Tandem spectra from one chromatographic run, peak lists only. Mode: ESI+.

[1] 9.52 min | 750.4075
194.9993 2
317.0133 2
331.1483 4
345.1256 3
353.1731 2
387.2051 2
441.2837 4
487.1748 3
565.4984 2
653.3183 4
654.3171 2
693.3438 16
694.3481 9
695.3515 7
696.3065 2
709.3796 100
710.2532 3
710.3828 57
711.3755 59
712.3823 18
713.3912 3
750.4018 6

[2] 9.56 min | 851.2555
223.0679 16
225.0349 16
266.9821 20
266.9940 24
285.0106 17
286.0042 19
299.0670 31
300.0589 27
341.0244 27
355.0703 91
356.0697 30
357.0645 16
359.0338 26
371.1020 100
372.1015 27
373.0970 30
374.1056 16
429.0887 27
445.1205 38
446.1275 20
463.1296 18
503.1186 17

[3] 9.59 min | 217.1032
93.1972 5
217.1029 100

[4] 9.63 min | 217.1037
159.9729 10
174.9447 10
176.9513 2
181.1154 9
190.0866 11
217.1068 100

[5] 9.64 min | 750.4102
194.9979 9
235.1297 7
298.9910 6
304.0951 7
333.0668 6
353.0789 8
355.3131 7
521.2368 6
522.2126 7
579.5315 6
631.4604 7
653.3061 6
693.3549 6
694.3550 9
695.3427 7
709.3184 7
709.3825 100
710.3860 47
711.2664 7
711.3830 46
712.3904 9
750.3999 11

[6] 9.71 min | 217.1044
133.9244 10
161.0966 17
174.9560 10
176.9512 9
181.9689 11
192.9619 13
217.1058 100

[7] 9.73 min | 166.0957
124.0900 100
125.0779 47

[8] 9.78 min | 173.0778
155.1117 14
173.0791 100

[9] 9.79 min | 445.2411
255.0984 18
258.1084 15
271.1147 10
279.1511 16
283.1188 17
283.1481 13
302.0164 13
304.9753 12
305.9026 23
310.0453 8
319.0956 15
329.8224 12
361.1663 12
401.2146 6
426.9486 21
443.3336 11
445.2360 100

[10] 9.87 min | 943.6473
165.9340 12
198.9717 14
203.1264 13
266.8442 11
299.2558 22
301.2983 13
355.3180 14
361.0943 12
365.1117 22
405.1359 33
580.5285 14
589.2968 11
640.9836 16
645.2663 19
645.3494 100
646.3555 19
673.4008 11
701.4003 16
702.4147 35
755.5701 12
779.1034 12
808.4448 19

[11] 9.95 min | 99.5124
83.9367 12
89.9396 28
92.9378 8
97.0094 100
97.9556 15
98.0060 28

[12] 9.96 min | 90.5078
86.9244 9
88.0049 100
89.0010 28

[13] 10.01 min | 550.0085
95.0162 8
115.9608 100
116.9631 7
117.9593 13
133.9729 29
151.9826 22
156.9866 8
180.0134 7
202.9682 8
211.9541 8
227.0257 8
232.9267 8
250.9063 8
321.9252 7
367.4545 7
424.4724 8
446.7660 7
461.3666 8
487.8380 7
519.9791 7
525.8731 7
527.0170 7

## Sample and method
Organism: Staphylococcus aureus
Mass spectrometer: maXis
Study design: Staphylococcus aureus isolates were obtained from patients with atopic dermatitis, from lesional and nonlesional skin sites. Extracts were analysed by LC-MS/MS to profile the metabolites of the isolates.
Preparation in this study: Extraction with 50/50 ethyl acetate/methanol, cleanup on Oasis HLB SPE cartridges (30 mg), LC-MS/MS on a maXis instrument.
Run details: clinical group: atopic dermatitis; material: bacterial isolate extract; extract: ethyl acetate/methanol 50/50, SPE Oasis HLB
Dataset: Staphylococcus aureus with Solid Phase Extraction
